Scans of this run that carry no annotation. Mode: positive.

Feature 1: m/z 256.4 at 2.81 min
m/z: 256.5, 256.4, 256.4, 256.4, 256.4, 239.4, 177.3, 151.2, 133.2, 89.1
int: 5, 6, 7, 8, 5, 78, 11, 7, 59, 100

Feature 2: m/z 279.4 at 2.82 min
m/z: 279.4, 279.4, 279.4, 261.4, 219.3, 216.1, 201.2, 173.5, 172.1, 149.2
int: 11, 33, 100, 6, 36, 8, 11, 5, 6, 18

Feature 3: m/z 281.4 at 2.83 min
m/z: 281.5, 281.4, 281.4, 281.4, 264.4, 263.4, 249.4, 245.4, 208.3, 194.1
int: 9, 100, 10, 4, 5, 21, 5, 33, 4, 4

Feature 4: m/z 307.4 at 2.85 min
m/z: 307.5, 307.5, 307.4, 289.4, 271.4, 263.4, 261.4, 245.4, 173.5, 84.2
int: 17, 66, 100, 25, 14, 12, 10, 14, 16, 17

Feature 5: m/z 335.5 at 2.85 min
m/z: 335.5, 335.5, 335.5, 317.5, 317.4, 303.4, 176.3, 174.2, 173.5, 169.2
int: 26, 100, 29, 15, 6, 8, 7, 6, 19, 7

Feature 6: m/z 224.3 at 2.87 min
m/z: 224.4, 224.4, 165.2, 160.1, 142.1, 132.1, 121.2, 114.1, 93.2, 79.1
int: 56, 60, 21, 25, 58, 17, 14, 100, 32, 12

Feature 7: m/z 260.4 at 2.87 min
m/z: 260.4, 260.4, 196.2, 191.2, 191.1, 173.5, 173.1, 149.2, 96.2, 86.2
int: 100, 9, 5, 11, 4, 5, 17, 5, 14, 6

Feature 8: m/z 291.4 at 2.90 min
m/z: 275.4, 274.4, 269.2, 246.4, 232.3, 173.5, 157.2, 139.2, 136.2, 115.2
int: 9, 7, 6, 9, 7, 13, 8, 8, 100, 41

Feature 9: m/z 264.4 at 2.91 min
m/z: 264.5, 264.4, 264.4, 264.3, 247.4, 246.4, 232.3, 190.3, 173.5, 127.2
int: 23, 100, 45, 8, 6, 9, 9, 12, 8, 6

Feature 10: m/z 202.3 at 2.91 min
m/z: 202.3, 185.3, 167.2, 149.2, 139.2, 121.2, 107.2, 93.2, 85.1, 79.1
int: 40, 100, 26, 94, 18, 82, 32, 22, 35, 19

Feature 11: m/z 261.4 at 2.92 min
m/z: 261.4, 261.4, 244.4, 243.4, 198.3, 170.3, 132.2, 130.2, 86.2, 84.1
int: 4, 100, 8, 6, 11, 3, 34, 8, 58, 27

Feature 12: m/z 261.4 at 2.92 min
m/z: 261.4, 261.4, 244.4, 243.4, 198.3, 173.5, 132.2, 130.2, 86.2, 84.1
int: 7, 100, 9, 6, 12, 3, 34, 9, 60, 28

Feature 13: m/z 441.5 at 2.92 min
m/z: 407.5, 407.5, 314.5, 300.4, 286.4, 285.4, 284.4, 283.4, 268.4, 173.5
int: 8, 9, 16, 9, 50, 7, 100, 9, 7, 7

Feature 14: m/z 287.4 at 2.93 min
m/z: 287.5, 287.4, 287.4, 243.4, 221.3, 179.3, 161.3, 133.2, 75.1, 61.1
int: 9, 100, 7, 5, 8, 7, 6, 6, 48, 10

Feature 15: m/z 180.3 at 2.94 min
m/z: 180.3, 180.3, 180.2, 173.5, 162.3, 136.2, 120.2, 116.1, 98.1, 57.0
int: 25, 47, 15, 20, 9, 12, 46, 12, 14, 100

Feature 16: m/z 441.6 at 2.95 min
m/z: 441.5, 314.5, 313.4, 299.4, 286.4, 285.4, 284.4, 283.4, 258.4, 226.3
int: 100, 4, 7, 4, 5, 20, 11, 41, 3, 3

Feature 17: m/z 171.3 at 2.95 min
m/z: 171.3, 149.1, 148.2, 120.1, 111.2, 97.1, 89.2, 83.2, 72.1, 55.1
int: 100, 16, 14, 16, 28, 34, 27, 13, 48, 21

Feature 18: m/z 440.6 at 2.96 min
m/z: 314.5, 313.4, 299.4, 285.4, 283.4, 271.4, 258.4, 253.4, 226.3, 223.3
int: 6, 16, 9, 53, 100, 6, 6, 6, 6, 7

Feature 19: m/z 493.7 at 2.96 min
m/z: 290.4, 205.3, 204.3, 187.3, 186.3, 168.2, 144.2, 139.2, 138.2, 126.2
int: 7, 8, 100, 5, 48, 35, 17, 6, 93, 26

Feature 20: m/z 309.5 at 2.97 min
m/z: 309.5, 309.5, 309.4, 292.4, 291.4, 173.5, 127.2, 97.1, 84.2, 59.1
int: 32, 100, 9, 10, 13, 13, 9, 9, 15, 34

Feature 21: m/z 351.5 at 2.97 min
m/z: 351.5, 351.5, 351.5, 333.5, 333.4, 319.4, 315.4, 301.4, 289.4, 173.5
int: 35, 100, 8, 16, 8, 14, 16, 11, 12, 8

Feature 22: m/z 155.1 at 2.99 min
m/z: 155.3, 155.2, 132.1, 114.2, 114.1, 109.2, 95.1, 91.0, 73.0, 67.1
int: 20, 59, 57, 32, 100, 16, 25, 78, 83, 19

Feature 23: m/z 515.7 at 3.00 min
m/z: 515.8, 515.7, 499.6, 481.6, 463.6, 445.6, 399.5, 313.4, 312.4, 173.5
int: 4, 100, 3, 3, 3, 3, 3, 5, 23, 16

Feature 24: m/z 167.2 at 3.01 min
m/z: 167.3, 167.2, 167.2, 149.2, 121.1, 108.2, 107.2, 103.1, 85.0, 57.0
int: 6, 10, 11, 9, 11, 8, 7, 25, 100, 8

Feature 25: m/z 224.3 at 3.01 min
m/z: 224.4, 224.4, 165.2, 160.1, 142.1, 132.1, 121.2, 114.1, 93.2, 79.1
int: 44, 60, 19, 23, 52, 17, 15, 100, 31, 12

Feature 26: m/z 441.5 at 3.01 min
m/z: 441.5, 314.5, 313.4, 299.4, 286.4, 285.4, 284.4, 283.4, 271.4, 223.3
int: 100, 3, 6, 4, 3, 20, 4, 40, 2, 3

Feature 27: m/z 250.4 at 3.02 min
m/z: 207.3, 193.3, 133.2, 131.2, 121.2, 103.2, 103.1, 89.1, 87.1, 59.1
int: 17, 7, 45, 21, 18, 9, 100, 69, 41, 16

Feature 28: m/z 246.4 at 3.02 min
m/z: 246.4, 246.4, 188.3, 184.3, 152.2, 142.2, 126.2, 125.2, 110.2, 83.1
int: 45, 10, 10, 38, 19, 37, 7, 100, 18, 7

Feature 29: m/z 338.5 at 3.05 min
m/z: 322.4, 294.4, 277.4, 267.4, 249.4, 226.3, 209.3, 173.5, 173.5, 153.2
int: 10, 9, 17, 10, 9, 100, 13, 17, 11, 10

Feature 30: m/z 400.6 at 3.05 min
m/z: 365.5, 173.5, 173.2, 169.2, 155.2, 131.2, 127.2, 113.1, 111.2, 85.1
int: 32, 33, 69, 32, 100, 21, 21, 40, 31, 25

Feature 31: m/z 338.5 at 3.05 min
m/z: 338.6, 338.5, 338.5, 338.5, 321.5, 321.4, 307.4, 277.4, 267.4, 226.3
int: 18, 100, 37, 11, 12, 11, 7, 9, 10, 48

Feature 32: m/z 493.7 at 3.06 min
m/z: 290.4, 205.3, 204.3, 186.3, 168.2, 144.2, 139.2, 138.2, 126.2, 98.2
int: 6, 9, 100, 47, 35, 20, 7, 99, 25, 4

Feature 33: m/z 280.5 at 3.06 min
m/z: 280.5, 280.4, 280.4, 280.4, 280.4, 262.4, 216.1, 172.1, 164.3, 138.3
int: 100, 22, 5, 11, 10, 3, 5, 3, 5, 6

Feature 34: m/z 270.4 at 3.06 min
m/z: 270.4, 270.4, 253.4, 235.4, 207.3, 133.2, 121.2, 103.1, 89.1, 87.1
int: 60, 30, 52, 24, 33, 50, 23, 100, 60, 34

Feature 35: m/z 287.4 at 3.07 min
m/z: 287.5, 287.4, 287.4, 287.4, 287.4, 179.3, 173.5, 161.3, 75.1, 61.1
int: 11, 6, 100, 7, 7, 9, 8, 8, 41, 10

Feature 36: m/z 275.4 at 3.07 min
m/z: 275.4, 275.4, 275.4, 257.4, 217.3, 212.2, 194.1, 171.1, 114.1, 98.2
int: 6, 15, 100, 4, 7, 7, 22, 4, 5, 3

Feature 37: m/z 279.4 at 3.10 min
m/z: 279.4, 279.4, 279.4, 262.4, 261.4, 234.2, 219.3, 172.1, 163.2, 149.2
int: 12, 87, 100, 6, 31, 6, 39, 8, 14, 21

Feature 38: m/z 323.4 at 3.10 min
m/z: 308.4, 307.4, 294.4, 293.4, 262.4, 241.3, 181.2, 173.5, 139.2, 93.1
int: 62, 100, 30, 40, 38, 37, 31, 61, 32, 33

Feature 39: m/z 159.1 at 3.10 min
m/z: 159.2, 115.1, 113.2, 99.1, 91.0, 85.1, 73.0, 71.1, 57.1, 56.0
int: 42, 27, 56, 16, 11, 49, 13, 100, 18, 48

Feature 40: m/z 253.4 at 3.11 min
m/z: 253.4, 253.4, 207.3, 133.2, 131.2, 121.2, 103.1, 89.1, 87.1, 59.1
int: 21, 18, 17, 39, 22, 20, 100, 76, 42, 16

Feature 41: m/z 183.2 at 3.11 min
m/z: 160.1, 142.1, 132.1, 123.2, 119.1, 114.1, 95.2, 91.0, 73.0, 57.0
int: 7, 17, 20, 12, 7, 100, 8, 9, 11, 14

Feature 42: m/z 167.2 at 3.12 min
m/z: 167.2, 144.1, 139.2, 121.1, 107.2, 103.1, 85.0, 79.1, 57.1, 57.0
int: 22, 6, 6, 13, 7, 26, 100, 6, 6, 10

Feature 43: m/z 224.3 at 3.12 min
m/z: 224.4, 224.4, 165.2, 160.1, 142.1, 132.1, 121.2, 114.1, 93.2, 79.1
int: 54, 61, 24, 22, 57, 18, 16, 100, 34, 12

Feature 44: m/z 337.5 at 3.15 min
m/z: 337.6, 337.5, 337.5, 337.4, 319.4, 305.4, 293.4, 277.4, 251.2, 173.5
int: 22, 67, 100, 8, 33, 16, 8, 10, 11, 10

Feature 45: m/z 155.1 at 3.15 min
m/z: 155.3, 155.2, 132.1, 114.2, 114.1, 91.0, 83.2, 73.1, 73.0, 55.1
int: 100, 4, 5, 27, 22, 17, 6, 64, 20, 13

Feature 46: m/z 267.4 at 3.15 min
m/z: 267.4, 267.4, 250.4, 249.4, 235.4, 235.3, 222.4, 221.3, 217.3, 124.2
int: 50, 100, 14, 14, 17, 36, 18, 10, 14, 21

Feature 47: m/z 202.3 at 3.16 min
m/z: 202.3, 185.3, 167.2, 149.2, 139.2, 125.2, 121.2, 107.2, 93.2, 85.1
int: 12, 100, 16, 50, 11, 12, 52, 13, 11, 23

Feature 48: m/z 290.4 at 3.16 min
m/z: 290.5, 290.4, 186.3, 168.2, 144.2, 138.2, 126.2, 109.1, 98.2, 96.1
int: 17, 16, 15, 16, 26, 100, 20, 4, 8, 6

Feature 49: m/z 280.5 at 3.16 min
m/z: 280.5, 280.4, 280.4, 280.4, 280.4, 263.4, 262.4, 216.1, 164.3, 138.3
int: 100, 27, 7, 7, 9, 4, 3, 3, 4, 6

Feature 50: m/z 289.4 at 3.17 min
m/z: 289.5, 289.4, 289.4, 289.4, 271.3, 227.3, 184.3, 144.2, 138.2, 126.2
int: 18, 31, 21, 88, 100, 26, 18, 14, 65, 15

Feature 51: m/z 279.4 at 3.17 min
m/z: 279.4, 279.4, 279.4, 261.4, 247.4, 219.3, 217.3, 216.1, 201.2, 149.2
int: 10, 98, 100, 32, 8, 34, 6, 7, 10, 20

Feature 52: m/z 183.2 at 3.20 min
m/z: 160.1, 155.1, 142.1, 132.1, 123.2, 119.1, 114.1, 91.0, 73.0, 57.0
int: 20, 8, 12, 56, 12, 8, 100, 13, 19, 14

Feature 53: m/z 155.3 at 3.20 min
m/z: 155.3, 114.2, 114.1, 96.2, 91.0, 79.1, 73.1, 73.0, 69.1, 55.1
int: 23, 100, 4, 3, 3, 4, 13, 4, 4, 4

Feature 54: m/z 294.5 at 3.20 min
m/z: 294.5, 294.5, 294.4, 294.4, 277.4, 276.4, 248.4, 194.3, 120.2, 58.1
int: 37, 100, 9, 2, 5, 4, 3, 3, 10, 3

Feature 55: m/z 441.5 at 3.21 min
m/z: 441.5, 314.5, 313.4, 299.4, 297.4, 285.4, 284.4, 283.4, 258.4, 226.3
int: 100, 3, 6, 3, 2, 19, 4, 37, 2, 3

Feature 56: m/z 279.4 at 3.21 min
m/z: 279.4, 279.4, 279.4, 261.4, 247.4, 219.3, 216.3, 216.1, 201.2, 149.2
int: 10, 95, 100, 42, 11, 35, 9, 7, 9, 18

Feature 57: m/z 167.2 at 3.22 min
m/z: 167.2, 144.1, 139.2, 121.2, 121.1, 107.2, 103.1, 93.2, 85.0, 57.0
int: 9, 5, 5, 4, 13, 6, 23, 5, 100, 7

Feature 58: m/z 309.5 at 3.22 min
m/z: 309.5, 309.5, 309.4, 291.4, 291.4, 277.4, 249.4, 246.4, 173.5, 59.1
int: 36, 100, 9, 28, 6, 11, 9, 6, 10, 29

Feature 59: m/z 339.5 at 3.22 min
m/z: 339.6, 339.5, 339.5, 339.5, 323.4, 322.4, 321.5, 321.4, 307.4, 303.4
int: 11, 45, 100, 13, 9, 10, 25, 9, 9, 9

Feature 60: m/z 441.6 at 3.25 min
m/z: 441.5, 314.5, 313.4, 299.4, 286.4, 285.4, 284.4, 283.4, 258.4, 226.3
int: 100, 4, 7, 4, 5, 21, 10, 41, 3, 3

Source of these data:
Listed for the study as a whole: Synechococcus, environmental samples
MS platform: Orbitrap ID-X
Extract: PPL solid-phase extraction
Method: Orbitrap ID-X, positive mode, MS2
Data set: DOM Interlab-LCMS 2021 - lab13
Tags: DOM, Interlab study
MassIVE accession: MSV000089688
